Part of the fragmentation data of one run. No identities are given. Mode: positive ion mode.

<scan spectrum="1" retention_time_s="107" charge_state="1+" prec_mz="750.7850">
<Mz>65.9243 106.9513 122.9248 174.9382 190.9121 206.8868 208.8828 242.9257 252.7558 258.8725 258.8998 274.8734 276.8733 315.9880 326.8864 342.8601 378.9023 394.8719 410.8490 485.2361 505.3270 674.3201</Mz>
<i>3 8 64 6 23 6 3 47 4 5 100 29 4 3 11 5 6 16 5 3 4 5</i>
</scan>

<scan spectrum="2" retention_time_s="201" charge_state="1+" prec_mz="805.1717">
<Mz>115.0984 200.8191 219.0182 237.0285 247.0127 256.7889 315.0387 339.0422 341.0532 351.0364 399.0601 417.0706 445.0657 550.0411 597.1151</Mz>
<i>3 3 18 13 4 3 10 6 5 5 76 100 23 4 9</i>
</scan>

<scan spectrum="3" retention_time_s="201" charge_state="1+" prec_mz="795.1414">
<Mz>193.7677 237.0273 399.0596 417.0702 597.1124 671.3864</Mz>
<i>6 9 80 100 10 7</i>
</scan>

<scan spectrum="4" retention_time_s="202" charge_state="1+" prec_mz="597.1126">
<Mz>98.9758 143.0014 161.0121 187.1479 189.0071 201.0073 205.0465 206.1717 219.0180 237.0284 273.0284 291.0387 315.0395 329.0564 339.0392 341.0536 351.0398 359.0661 381.0481 399.0601 417.0705 514.9904</Mz>
<i>10 8 7 4 5 14 6 5 60 53 17 16 15 6 12 7 7 8 8 79 100 4</i>
</scan>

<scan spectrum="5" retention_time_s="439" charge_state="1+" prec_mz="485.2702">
<Mz>57.0706 71.0861 85.1017 89.0599 121.0654 133.0862 135.1236 165.0912 225.7671 227.1310 232.0708 313.2744 337.1598 379.1777 423.2325</Mz>
<i>1 2 2 6 3 3 2 2 2 2 9 5 11 2 100</i>
</scan>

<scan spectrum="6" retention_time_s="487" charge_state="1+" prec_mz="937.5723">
<Mz>82.9088 183.2135 193.1187 253.1331 400.1653 404.1978 432.1945 460.1868 492.2129 499.0056 505.2216 523.2324 549.2135 599.2499 609.2331 627.2449 641.2560 659.2706 659.3692 670.4883 681.3450 937.5830</Mz>
<i>4 3 3 4 4 29 19 8 87 4 3 24 5 40 8 100 5 58 6 4 5 51</i>
</scan>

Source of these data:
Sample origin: Euthamia graminifolia
MS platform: Orbitrap Fusion
Study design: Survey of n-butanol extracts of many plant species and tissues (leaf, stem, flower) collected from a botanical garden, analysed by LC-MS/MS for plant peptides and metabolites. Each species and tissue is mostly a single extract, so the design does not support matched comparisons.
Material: stem
Setting: botanical garden, adult live plants
Dataset: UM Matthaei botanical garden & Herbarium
